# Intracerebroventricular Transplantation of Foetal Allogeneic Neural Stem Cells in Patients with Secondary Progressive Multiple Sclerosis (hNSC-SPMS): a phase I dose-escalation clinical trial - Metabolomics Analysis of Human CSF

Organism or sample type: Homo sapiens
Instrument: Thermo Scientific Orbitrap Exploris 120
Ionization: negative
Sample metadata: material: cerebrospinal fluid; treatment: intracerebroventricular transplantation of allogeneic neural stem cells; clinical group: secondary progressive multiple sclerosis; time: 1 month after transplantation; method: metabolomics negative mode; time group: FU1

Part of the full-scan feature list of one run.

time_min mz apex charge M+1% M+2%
2.94 423.0741 2.5e5 - - -
2.94 277.0513 1.6e5 - - -
2.94 165.0193 1.6e5 - - -
2.94 653.4591 1.5e5 - - -
2.94 470.2611 1.4e5 - - -
2.94 747.1357 1.3e5 - - -
2.94 393.2959 1.2e5 - - -
2.94 118.9183 9.6e4 - - -
2.94 361.2594 9.0e4 - - -
2.94 126.9359 8.8e4 - - -
2.94 349.0550 8.2e4 - - -
2.94 100.9336 7.9e4 - - -
2.94 221.0668 7.5e4 - - -
2.94 629.0987 7.2e4 - - -
2.95 838.1607 2.1e5 - - -
2.95 127.0013 2.1e5 - - -
2.95 101.0244 1.2e5 - - -
2.95 293.1793 1.2e5 - - -
2.95 525.2013 1.1e5 - - -
2.95 179.0350 8.4e4 - - -
2.95 523.0618 7.0e4 - - -
2.95 373.1172 6.7e4 - - -
2.95 595.1019 3.9e5 1 46 41
2.95 655.1229 1.3e5 - - -
2.95 159.9425 8.6e4 - - -
2.95 633.0755 7.5e4 - - -
2.95 187.0976 7.2e4 - - -
2.96 811.1420 6.8e5 1 63 92
2.96 857.0929 5.9e5 1 69 91
2.96 821.1166 4.5e5 1 74 68
2.96 732.0668 2.8e5 - - -
2.96 733.0643 2.3e5 - - -
2.96 884.1124 2.0e5 1 63 68
2.96 417.3222 2.0e5 - - -
2.96 631.0782 1.7e5 - - -
2.96 723.1074 1.0e5 1 62 -
2.96 143.9914 9.2e4 - - -
2.96 375.0245 6.9e4 - - -
2.96 511.1083 1.1e6 1 35 41
2.96 685.1154 9.5e5 1 58 45
2.96 535.1529 4.7e5 1 46 25
2.96 305.1974 3.2e5 - - -
2.96 538.1274 2.1e5 - - -
2.96 725.1053 1.4e5 - - -
2.96 225.0077 1.3e5 - - -
2.96 840.1594 1.3e5 - - -
2.96 669.2985 7.2e4 - - -
2.96 343.1710 6.9e4 - - -
2.96 198.9316 7.0e4 - - -
2.97 367.2617 1.2e6 - - -
2.97 221.1214 6.5e5 - - -
2.97 136.8632 3.4e5 - - -
2.97 688.1129 1.7e5 - - -
2.97 92.9280 1.3e5 - - -
2.97 194.9058 1.2e5 - - -
2.97 298.1564 1.2e5 - - -
2.97 519.1035 8.7e4 - - -
2.97 341.1966 7.7e4 - - -
2.97 449.0607 6.6e4 - - -
2.98 599.1309 7.0e4 - - -
2.98 373.0452 1.4e6 1 24 20
2.98 445.0847 4.2e5 1 28 -
2.98 301.0234 8.4e4 - - -
2.98 709.0746 7.0e4 - - -
2.98 726.1236 6.6e4 - - -
2.99 371.0659 1.0e6 1 24 21
2.99 123.9021 3.8e5 - - -
2.99 748.1463 3.6e5 1 64 55
2.99 389.0766 3.0e5 - - -
2.99 401.2907 2.3e5 1 29 -
2.99 248.5817 1.5e5 - - -
2.99 387.0973 1.3e5 - - -
2.99 731.1563 1.2e5 - - -
2.99 707.0763 1.1e5 - - -
2.99 448.0637 1.0e5 - - -
2.99 160.9374 1.0e5 - - -
2.99 241.0724 1.0e5 - - -
2.99 463.0957 9.7e4 - - -
2.99 803.0864 7.6e4 - - -
2.99 128.9330 7.3e4 - - -
2.99 721.1281 1.2e6 1 48 62
2.99 391.2621 6.1e5 - - -
2.99 209.0126 2.2e5 - - -
2.99 94.9808 2.1e5 - - -
2.99 393.2591 2.1e5 - - -
2.99 161.0456 1.9e5 - - -
2.99 654.1441 1.1e5 1 66 -
2.99 773.2045 1.0e5 - - -
2.99 279.1636 9.9e4 - - -
2.99 956.1220 9.0e4 1 53 -
2.99 871.1432 7.9e4 - - -
2.99 797.1650 7.7e4 - - -
2.99 507.0853 7.7e4 - - -
2.99 222.1248 7.2e4 - - -
2.99 425.1855 7.1e4 - - -
2.99 112.9992 6.8e4 - - -
2.99 128.9604 6.8e4 - - -
3.00 166.9937 2.2e5 - - -
3.00 953.1223 2.0e5 1 81 -
3.00 201.9575 1.2e5 - - -
3.00 133.9917 1.0e5 - - -
3.00 431.0689 7.0e4 - - -
3.00 65.0145 7.2e5 - - -
3.00 267.2329 6.0e5 1 24 -
3.00 248.0799 3.8e5 - - -
3.00 392.3173 1.1e5 - - -
3.00 372.2940 8.7e4 - - -
3.00 810.1625 8.3e4 - - -
3.00 279.2329 7.1e4 - - -
3.00 157.0870 6.5e4 - - -
3.00 801.1080 4.0e5 1 73 -
3.00 135.8948 1.9e5 - - -
3.00 392.2654 1.4e5 - - -
3.00 357.0138 8.3e4 - - -
3.00 811.1619 7.7e4 - - -
3.00 421.1482 7.4e4 - - -
3.01 726.1781 2.4e5 1 61 48
3.01 809.1624 9.9e4 - - -
3.01 631.0784 8.6e4 - - -
3.01 873.1425 8.2e4 - - -
3.01 140.9862 6.9e4 - - -
3.01 118.9695 9.3e4 - - -
3.01 751.1641 8.2e4 - - -
3.01 134.0346 6.6e4 - - -
3.02 403.3065 7.9e5 1 22 -
3.02 379.2620 3.3e5 - - -
3.02 116.9725 2.0e5 - - -
3.02 381.2591 9.4e4 - - -
3.02 857.0929 4.8e5 1 61 79
3.02 885.1125 1.3e5 1 70 -
3.03 93.0207 1.7e5 - - -
3.03 701.1639 1.7e5 - - -
3.04 603.0858 5.7e5 1 51 19
3.04 727.0746 2.6e5 - - -
3.04 599.0600 2.5e5 - - -
3.04 725.1257 2.3e5 - - -
3.04 696.1495 8.8e4 - - -
3.04 781.0931 7.5e4 - - -
3.04 509.0645 1.4e6 1 24 13
3.04 671.1542 7.9e5 1 45 45
3.04 539.0933 6.8e5 1 32 21
3.04 567.0879 6.1e5 1 34 -
3.04 304.9642 4.3e5 - - -
3.04 437.0249 2.7e5 - - -
3.04 453.0372 2.2e5 - - -
3.04 600.0611 2.1e5 1 36 -
3.04 745.1172 1.4e5 - - -
3.04 732.1344 1.2e5 - - -
3.04 699.1481 1.1e5 - - -
3.05 751.1274 2.2e5 - - -
3.05 746.1175 1.5e5 1 64 -
3.05 579.0414 1.1e5 - - -
3.05 726.1050 4.0e5 - - -
3.05 121.0156 8.2e4 - - -
3.05 190.8847 6.6e4 - - -
3.05 160.9434 6.6e4 - - -
3.06 789.1446 1.1e6 1 69 62
3.06 822.1172 3.4e5 - - -
3.06 661.1254 2.4e5 - - -
3.06 160.9372 1.1e5 - - -
3.06 655.0680 9.4e4 - - -
3.06 389.0764 8.6e4 - - -
3.06 806.1347 1.1e6 1 52 50
3.06 881.0834 2.6e5 1 70 60
3.06 838.1610 2.5e5 1 80 -
3.06 523.1335 2.4e5 - - -
3.06 298.0465 1.7e5 - - -
3.06 82.9541 1.7e5 - - -
3.06 663.1220 1.6e5 - - -
3.06 535.1531 1.6e5 - - -
3.06 580.0704 1.5e5 - - -
3.06 816.1380 1.2e5 1 39 -
3.06 920.0585 1.0e5 - - -
3.06 138.8602 9.6e4 - - -
3.06 734.0952 8.5e4 - - -
3.06 315.0579 7.9e4 - - -
3.06 826.1422 6.7e4 - - -
3.07 811.1424 1.0e6 1 73 80
3.07 707.0765 3.6e5 1 67 76
3.07 917.0596 1.5e5 1 87 -
3.07 180.0336 1.4e5 - - -
3.07 799.1437 1.1e5 - - -
3.07 786.1445 1.1e5 - - -
3.07 775.1654 9.6e4 - - -
3.07 735.0957 6.7e4 - - -
3.07 669.1206 8.0e5 1 69 -
3.07 750.1266 2.2e5 - - -
3.07 464.1131 1.2e5 - - -
3.07 653.0879 1.1e5 1 68 -
3.07 805.0664 9.4e4 - - -
3.07 776.1652 8.7e4 - - -
3.07 711.0723 7.3e4 - - -
3.07 894.1021 7.2e4 1 79 -
3.07 825.1418 6.8e4 - - -
3.08 597.0812 1.4e6 1 49 33
3.08 723.1078 1.1e6 1 49 63
3.08 795.1471 4.1e5 1 62 70
3.08 727.1033 2.1e5 - - -
3.08 759.1709 1.6e5 1 56 48
3.08 840.1595 1.4e5 1 61 -
3.08 752.1245 1.3e5 - - -
3.08 672.1194 1.1e5 - - -
3.08 465.1442 9.3e4 - - -
3.08 509.1186 7.2e4 - - -
3.08 502.0874 6.6e4 - - -
3.08 80.9169 4.8e5 - - -
3.08 579.0704 2.7e5 - - -
3.08 524.1117 2.6e5 - - -
3.08 822.1665 1.2e5 1 68 64
3.08 844.6074 1.1e5 - - -
3.08 581.0680 8.9e4 - - -
3.08 194.9058 8.8e4 - - -
3.08 221.0669 7.0e4 - - -
3.09 431.0326 1.4e5 - - -
3.09 377.2903 1.0e5 - - -
3.09 160.9372 1.0e5 - - -
3.09 299.0809 9.7e4 - - -
3.09 242.0561 9.5e4 - - -
3.09 870.1657 9.3e4 1 70 80
3.09 316.0747 9.0e4 - - -
3.09 869.1643 8.8e4 - - -
3.09 535.4022 8.4e4 - - -
3.09 142.0203 7.1e4 - - -
3.09 523.0620 2.0e5 - - -
3.09 103.0401 9.1e4 - - -
3.09 285.0832 8.1e4 - - -
3.09 118.9183 7.2e4 - - -
3.09 520.3934 6.9e4 - - -
3.09 149.0608 8.9e4 - - -
3.10 225.0620 1.5e5 - - -
3.10 449.2944 1.2e5 - - -
3.10 253.2173 1.2e5 - - -
3.10 425.0710 1.0e5 - - -
3.10 241.2173 8.6e4 - - -
3.10 391.3149 5.7e5 - - -
3.10 445.1391 4.1e5 1 33 21
3.10 885.1126 2.2e5 - - -
3.10 886.1108 2.0e5 1 41 -
3.10 745.1177 1.6e5 1 53 58
3.10 93.0206 1.4e5 - - -
3.10 781.0941 1.2e5 - - -
3.10 534.3545 1.0e5 - - -
3.10 505.0515 9.7e4 - - -
3.10 806.1037 8.8e4 - - -
3.10 163.0400 8.4e4 - - -
3.10 172.9579 7.9e4 - - -
3.10 783.0914 7.9e4 - - -
3.10 150.0092 7.1e4 - - -
3.11 821.1166 6.3e5 1 76 66
3.11 884.1120 2.3e5 - - -
3.11 939.0527 7.9e4 1 68 69
3.11 160.9375 1.2e5 - - -
3.11 465.3072 9.3e4 - - -
3.11 421.0949 9.1e4 - - -
3.11 253.0755 7.2e4 - - -
3.11 867.1866 6.8e4 1 71 78
3.12 224.0279 8.6e5 1 8 7
3.12 91.0221 7.6e5 - - -
3.12 221.1215 6.5e5 - - -
3.12 155.0018 6.3e5 - - -
3.12 365.2185 6.2e5 - - -
3.12 385.1180 5.3e5 - - -
3.12 371.0658 3.5e5 1 32 17
3.12 505.1059 1.7e5 - - -
3.12 241.0390 1.6e5 - - -
3.12 701.5941 1.5e5 1 59 -
3.12 129.0557 1.0e5 - - -
3.12 392.3174 7.6e4 - - -
3.12 463.0955 7.5e4 - - -
3.12 215.0328 7.4e4 - - -
3.12 516.3910 7.4e4 - - -
3.12 214.8593 6.5e4 - - -
3.12 445.0848 1.1e6 1 28 20
3.12 299.0265 8.4e5 - - -
3.12 534.4094 5.1e5 1 15 -
3.12 374.0441 4.2e5 - - -
3.12 491.3591 3.8e5 1 34 -
3.12 375.0421 3.6e5 - - -
3.12 467.3146 2.5e5 1 35 -
3.12 519.3907 2.1e5 - - -
3.12 300.0257 1.6e5 - - -
3.12 301.0232 1.3e5 - - -
3.12 349.0551 1.1e5 - - -
3.12 481.0614 9.8e4 - - -
3.12 157.1234 9.5e4 - - -
3.12 201.9575 9.0e4 - - -
3.12 171.1391 7.0e4 - - -
3.13 614.1254 6.7e5 1 43 24
3.13 551.1299 5.8e5 1 40 24
3.13 591.0999 3.3e5 1 27 -
3.13 521.1006 2.1e5 1 37 -
3.13 389.0402 1.9e5 - - -
3.13 519.1034 1.9e5 1 54 -
3.13 465.0730 9.2e4 - - -
3.13 801.0663 7.7e4 - - -
3.13 372.2939 7.1e4 - - -
3.13 167.0377 3.5e5 - - -
3.13 169.8337 1.4e5 - - -
3.13 871.1431 1.2e5 1 71 82
3.13 687.5778 6.6e4 - - -
3.14 68.9958 3.6e5 - - -
3.14 136.8632 3.2e5 - - -
3.14 599.5258 1.2e5 1 39 -
3.14 100.9336 8.7e4 - - -
3.14 875.1423 7.4e4 - - -
3.14 276.0538 6.6e4 - - -
3.14 595.1018 1.0e6 1 50 32
3.14 631.0784 9.2e5 1 57 64
3.14 337.2362 8.8e5 1 18 -
3.14 275.0544 6.7e5 1 6 38
3.14 126.9050 6.0e5 - - -
3.14 313.1916 3.4e5 - - -
3.14 658.0973 2.7e5 1 34 31
3.14 419.1515 2.3e5 - - -
3.14 161.9136 2.0e5 - - -
3.14 717.3563 1.5e5 1 52 -
3.14 132.9002 1.4e5 - - -
3.14 799.0693 1.2e5 - - -
3.14 613.5598 1.0e5 1 56 -
3.14 721.1279 9.0e4 - - -
3.14 315.1887 8.7e4 - - -
3.14 783.0736 8.0e4 1 51 53
3.14 729.6256 6.4e5 1 62 -
3.14 417.3406 6.2e5 - - -
3.14 533.4552 5.3e5 1 40 -
3.14 341.1740 5.1e5 - - -
3.14 495.3180 4.2e5 1 26 -
3.14 135.8948 2.8e5 - - -
3.14 512.3619 2.4e5 1 19 -
3.14 167.8367 2.1e5 - - -
3.14 561.4379 1.8e5 1 37 -
3.14 301.2385 1.6e5 - - -
3.14 291.2096 1.3e5 - - -
3.14 421.1482 1.2e5 - - -
3.14 807.6032 9.8e4 - - -
3.14 789.5920 9.0e4 - - -
3.14 340.2105 8.1e4 - - -
3.14 663.5058 7.1e4 - - -
3.14 171.8317 7.0e4 - - -
3.14 158.8709 6.8e4 - - -
3.14 897.8138 6.7e4 1 88 -
3.15 511.4732 6.3e5 1 39 -
3.15 323.2204 1.5e5 - - -
3.15 395.1507 1.4e5 - - -
3.15 723.1256 1.1e5 - - -
3.15 485.2710 1.0e5 - - -
3.15 917.0595 7.5e4 1 64 86
3.15 791.3751 1.7e5 1 50 28
3.16 927.3398 3.2e5 1 78 53
3.16 881.0832 1.6e5 1 48 45
3.16 93.0206 1.3e5 - - -
3.16 130.9573 7.7e4 - - -
3.16 734.0957 1.4e6 1 58 44
3.16 731.1209 1.2e6 1 52 39
3.16 789.0356 6.5e5 1 74 58
3.16 717.1054 3.5e5 1 59 36
3.16 311.2956 1.8e5 - - -
3.16 582.1410 1.2e5 1 42 -
3.17 298.1564 9.4e4 - - -
3.17 242.1761 1.0e5 - - -
3.17 367.2697 7.8e4 - - -
3.18 80.9169 4.9e5 - - -
3.18 351.2027 8.7e4 - - -
3.18 595.1561 1.3e6 1 38 20
3.18 445.0848 1.1e6 1 26 17
3.18 368.2656 2.9e5 - - -
3.18 581.1404 2.5e5 - - -
3.18 240.0810 8.5e4 - - -
3.18 371.1382 7.0e4 - - -
3.18 598.1308 3.1e5 1 53 34
3.19 893.1561 5.8e5 1 76 73
3.19 929.1327 5.8e5 1 73 87
3.19 956.1509 1.6e5 1 59 66
3.19 241.0390 6.8e4 - - -
3.19 611.5441 4.1e5 1 38 -
3.19 595.1018 3.2e5 1 48 42
3.19 745.1184 3.2e5 1 76 43
3.19 781.0948 3.0e5 1 59 78
3.19 363.2518 1.7e5 1 30 -
3.19 655.0689 1.2e5 - - -
3.19 656.0688 8.7e4 - - -
3.19 222.1248 8.3e4 - - -
3.19 808.1135 7.8e4 - - -
3.19 71.0139 7.0e4 - - -
3.19 898.1547 6.8e4 - - -
3.19 582.0500 6.7e4 - - -
3.20 339.2070 7.4e4 - - -
3.20 509.1187 6.8e4 - - -
3.20 216.8538 5.2e5 - - -
3.20 305.1974 4.5e5 - - -
3.20 343.1710 2.0e5 - - -
3.20 377.2365 1.9e5 - - -
3.20 337.3113 1.7e5 1 29 -
3.20 755.6411 8.7e4 1 39 -
3.20 535.4028 8.3e4 - - -
3.20 163.0400 6.8e4 - - -
3.21 631.0784 8.9e5 1 47 65
3.21 655.1230 4.7e5 1 58 35
3.21 374.0441 1.9e5 - - -
3.21 635.0732 1.5e5 1 29 -
